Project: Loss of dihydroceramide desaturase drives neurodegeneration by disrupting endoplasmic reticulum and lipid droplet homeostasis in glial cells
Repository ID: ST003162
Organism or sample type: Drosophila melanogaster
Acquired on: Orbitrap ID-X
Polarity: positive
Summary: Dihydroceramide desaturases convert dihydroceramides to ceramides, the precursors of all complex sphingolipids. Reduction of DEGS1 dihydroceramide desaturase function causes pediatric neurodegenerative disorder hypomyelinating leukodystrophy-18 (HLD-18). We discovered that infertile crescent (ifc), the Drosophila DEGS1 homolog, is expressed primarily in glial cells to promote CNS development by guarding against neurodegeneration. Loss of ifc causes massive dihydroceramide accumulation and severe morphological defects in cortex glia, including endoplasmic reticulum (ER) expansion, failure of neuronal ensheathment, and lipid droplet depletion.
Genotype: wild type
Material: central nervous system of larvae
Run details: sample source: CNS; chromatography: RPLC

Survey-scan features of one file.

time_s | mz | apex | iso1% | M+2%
1086 | 790.533 | 7.7e5 | 46 | -
1086 | 830.522 | 1.9e5 | 46 | 15
1087 | 717.590 | 5.9e5 | 48 | 14
1087 | 875.510 | 2.1e5 | 45 | -
1099 | 1413.004 | 1.9e6 | 98 | 50
1099 | 721.507 | 1.2e6 | 46 | 13
1099 | 1370.956 | 8.1e5 | 103 | -
1099 | 1398.988 | 2.4e5 | 105 | 48
1099 | 701.409 | 2.0e5 | - | -
1100 | 750.558 | 2.5e7 | 54 | 14
1100 | 764.574 | 2.5e7 | 54 | 15
1100 | 708.511 | 1.4e7 | 48 | 13
1100 | 663.454 | 7.4e6 | 47 | 12
1100 | 680.480 | 5.5e6 | 44 | 11
1100 | 736.543 | 2.4e6 | 48 | 14
1100 | 685.436 | 1.7e6 | 46 | 12
1100 | 707.491 | 1.3e6 | - | -
1100 | 1427.019 | 9.6e5 | 101 | 55
1100 | 778.589 | 9.5e5 | 52 | 15
1100 | 706.496 | 4.3e5 | - | -
1100 | 711.521 | 3.2e5 | 16 | -
1101 | 1372.963 | 4.0e5 | - | -
1101 | 1072.307 | 6.1e5 | 102 | 93
1101 | 772.585 | 2.4e5 | 47 | 18
1102 | 1099.317 | 4.3e5 | 94 | 85
1104 | 756.590 | 1.5e6 | 50 | 14
1104 | 610.184 | 1.4e6 | 47 | 33
1104 | 778.572 | 3.1e5 | 38 | -
1105 | 610.541 | 3.7e5 | 42 | 9
1106 | 615.496 | 2.2e5 | 44 | 9
1107 | 566.551 | 1.2e6 | 40 | 7
1107 | 548.540 | 8.0e5 | 39 | 9
1107 | 588.533 | 4.9e5 | 40 | 8
1108 | 653.656 | 2.0e5 | 50 | 12
1113 | 636.556 | 6.7e5 | 39 | 9
1113 | 641.512 | 2.4e5 | 50 | 12
1128 | 652.671 | 2.1e6 | 42 | 9
1128 | 565.567 | 1.9e6 | 42 | 8
1128 | 666.687 | 1.6e6 | 45 | 11
1128 | 587.549 | 3.1e5 | 37 | -
1128 | 623.620 | 3.0e5 | 41 | -
1128 | 638.656 | 2.7e5 | 45 | 11
1128 | 610.624 | 1.1e6 | 42 | 9
1130 | 754.572 | 9.3e5 | 46 | 12
1130 | 776.554 | 4.1e5 | 45 | 14
1130 | 732.590 | 5.1e6 | 48 | 12
1142 | 1147.326 | 5.2e5 | - | -
1142 | 1173.336 | 4.4e5 | 109 | 98
1144 | 1148.324 | 4.6e5 | 64 | 40
1144 | 1146.325 | 4.3e5 | - | -
1144 | 1187.352 | 1.9e5 | 112 | 105
1145 | 758.606 | 1.0e6 | 45 | 12
1145 | 774.600 | 5.8e5 | 49 | 14
1145 | 780.588 | 2.1e5 | - | -
1153 | 617.512 | 1.9e5 | 45 | 13
1159 | 596.598 | 3.4e5 | 42 | 10
1160 | 638.572 | 2.0e5 | 42 | -
1162 | 684.203 | 1.3e7 | 67 | 52
1162 | 712.234 | 5.0e5 | 65 | 38
1179 | 1247.355 | 3.7e5 | 110 | 109
1179 | 1220.344 | 3.5e5 | 105 | 108
1186 | 760.621 | 6.5e5 | 46 | 13
1187 | 680.703 | 7.2e5 | 47 | 10
1187 | 638.656 | 4.0e5 | 43 | 10
1187 | 593.598 | 6.8e5 | 39 | 8
1187 | 694.718 | 5.3e5 | 49 | 13
1210 | 1294.363 | 2.5e5 | 127 | -
1210 | 1321.373 | 2.7e5 | 125 | -
1217 | 758.222 | 3.9e6 | 71 | 50
1217 | 785.232 | 5.1e5 | 63 | 48
1227 | 624.629 | 6.4e5 | 46 | 11
1237 | 1369.382 | 3.1e5 | 106 | 86
1237 | 1395.392 | 2.4e5 | 131 | -
1237 | 1368.381 | 2.2e5 | - | -
1251 | 647.459 | 8.5e6 | 47 | 11
1262 | 1469.411 | 1.9e5 | - | -
1262 | 1470.413 | 2.8e5 | 115 | 97
1263 | 832.240 | 8.9e5 | 74 | 57
1263 | 859.251 | 2.8e5 | 82 | 60
1269 | 786.700 | 3.4e5 | 49 | 13
1269 | 744.653 | 2.0e5 | 50 | 13
1269 | 699.595 | 2.8e5 | 45 | 11
1269 | 800.716 | 2.5e5 | 57 | 16
1299 | 906.259 | 5.0e5 | 90 | 69
1299 | 933.270 | 3.6e5 | 79 | 65
1309 | 812.655 | 5.9e5 | 63 | 19
1309 | 840.686 | 4.7e5 | 58 | 18
1317 | 764.676 | 1.9e5 | 55 | 12
1327 | 790.692 | 4.1e5 | 53 | -
1327 | 818.723 | 2.7e5 | 58 | -
1330 | 980.278 | 5.8e5 | 88 | 77
1330 | 1007.288 | 4.4e5 | 82 | 72
1330 | 844.738 | 4.4e5 | 61 | -
1331 | 816.707 | 6.2e5 | 55 | -
1333 | 842.723 | 1.0e6 | 61 | -
1333 | 870.754 | 8.0e5 | 67 | 19
1333 | 847.678 | 2.6e5 | 56 | 18
1333 | 912.801 | 2.4e5 | 64 | 20
1338 | 868.739 | 7.2e5 | 57 | -
1338 | 896.770 | 5.6e5 | 68 | 23
1348 | 794.723 | 3.1e5 | 58 | 16
1349 | 766.692 | 3.7e5 | 51 | -
1353 | 792.708 | 7.6e5 | 54 | -
1353 | 820.738 | 5.9e5 | 54 | -
1354 | 818.723 | 1.2e6 | 58 | -
1354 | 823.679 | 2.9e5 | 56 | 20
1355 | 888.801 | 3.0e5 | 53 | 22
1355 | 846.753 | 9.9e5 | 61 | 18
1356 | 902.817 | 2.0e5 | 60 | 23
1356 | 1081.307 | 5.8e5 | 94 | 88
1356 | 1054.296 | 8.3e5 | 99 | 96
1357 | 1095.322 | 2.5e5 | 100 | -
1362 | 844.739 | 2.5e6 | 59 | -
1362 | 872.769 | 2.0e6 | 63 | 19
1362 | 914.817 | 5.8e5 | 70 | 22
1362 | 849.694 | 5.1e5 | 59 | 21
1362 | 928.832 | 3.9e5 | 65 | 25
1364 | 870.754 | 2.4e6 | 61 | -
1364 | 898.785 | 1.9e6 | 65 | 22
1364 | 940.833 | 5.8e5 | 63 | 21
1364 | 954.848 | 3.6e5 | 67 | 27
1365 | 875.710 | 4.9e5 | 61 | 20
1368 | 896.770 | 5.9e5 | 70 | -
1369 | 924.801 | 4.7e5 | 69 | 25
1377 | 1155.326 | 8.3e5 | 101 | 95
1377 | 1169.341 | 3.2e5 | 113 | -
1377 | 1128.315 | 1.3e6 | 106 | 101
1379 | 794.723 | 6.9e5 | 55 | 15
1379 | 822.752 | 5.6e5 | 56 | 18
1380 | 825.694 | 4.7e5 | 59 | 17
1381 | 820.739 | 2.1e6 | 59 | -
1381 | 848.769 | 1.8e6 | 58 | 17
1381 | 890.817 | 5.3e5 | 64 | 23
1381 | 904.832 | 3.7e5 | 63 | 21
1383 | 874.785 | 3.5e6 | 61 | 19
1383 | 852.713 | 5.0e5 | 31 | 8
1384 | 846.754 | 4.4e6 | 59 | -
1384 | 916.832 | 1.1e6 | 66 | 20
1384 | 851.710 | 8.7e5 | - | -
1384 | 930.848 | 8.5e5 | 61 | 19
1388 | 872.770 | 4.0e6 | 63 | -
1388 | 900.801 | 2.9e6 | 64 | 21
1388 | 942.848 | 9.4e5 | 71 | 21
1388 | 877.725 | 7.3e5 | 61 | 22
1388 | 956.864 | 6.5e5 | 64 | -
1390 | 898.786 | 1.3e6 | 71 | -
1390 | 926.817 | 9.1e5 | 69 | 24
1390 | 968.864 | 2.7e5 | 73 | 28
1390 | 903.741 | 2.4e5 | 67 | 22
1390 | 982.879 | 1.9e5 | 72 | 30
1393 | 1243.360 | 3.3e5 | - | -
1393 | 1202.333 | 1.6e6 | 115 | -
1393 | 1244.361 | 4.3e5 | 97 | 71
1394 | 1229.345 | 8.3e5 | 113 | -
1403 | 851.788 | 4.6e5 | 29 | 6
1404 | 827.710 | 2.0e5 | 57 | 18
1404 | 822.754 | 1.0e6 | 54 | 17
1404 | 892.832 | 2.5e5 | 68 | 24
1404 | 849.773 | 2.2e6 | 39 | -
1404 | 918.848 | 9.0e5 | 65 | -
1405 | 876.800 | 2.7e6 | 62 | 20
1405 | 848.770 | 3.7e6 | - | -
1405 | 853.725 | 7.1e5 | 56 | 20
1405 | 932.863 | 6.4e5 | 64 | 22
1405 | 920.855 | 2.0e5 | 24 | -
1407 | 1276.353 | 1.5e6 | 124 | -
1407 | 1305.364 | 8.1e5 | - | -
1407 | 879.741 | 7.7e5 | 59 | 20
1407 | 1303.363 | 7.1e5 | - | -
1407 | 1307.363 | 3.7e5 | 50 | 25
1407 | 1317.379 | 3.3e5 | 124 | -
1407 | 902.816 | 3.0e6 | 64 | 23
1407 | 874.786 | 4.2e6 | 65 | -
1407 | 944.864 | 9.8e5 | 63 | 23
1407 | 958.879 | 6.7e5 | 71 | 26
1408 | 1304.365 | 8.1e5 | - | -
1408 | 1306.364 | 5.7e5 | - | -
1408 | 1321.377 | 2.3e5 | - | -
1408 | 900.801 | 1.3e6 | 66 | -
1408 | 970.879 | 2.5e5 | 72 | 26
1408 | 905.757 | 2.5e5 | 60 | 18
1408 | 984.895 | 1.9e5 | 74 | 25
1409 | 928.832 | 8.9e5 | 66 | 23
1419 | 1350.371 | 1.1e6 | 121 | -
1419 | 1377.381 | 5.8e5 | 133 | -
1419 | 1391.397 | 2.6e5 | 131 | -
1424 | 878.815 | 6.1e5 | 55 | 19
1425 | 850.786 | 7.0e5 | 56 | 19
1425 | 920.864 | 2.0e5 | 57 | 21
1425 | 946.879 | 4.1e5 | 71 | 24
1425 | 881.757 | 3.0e5 | 65 | 24
1426 | 876.801 | 1.6e6 | 58 | -
1426 | 904.832 | 1.3e6 | 65 | 23
1426 | 960.895 | 2.7e5 | 76 | 28
1427 | 902.817 | 5.3e5 | 71 | -
1427 | 930.848 | 4.2e5 | 70 | 25
1429 | 1424.390 | 5.8e5 | 141 | -
1429 | 1452.403 | 4.8e5 | 108 | 92
1429 | 1451.401 | 3.3e5 | - | -
1438 | 1498.408 | 3.8e5 | 138 | -
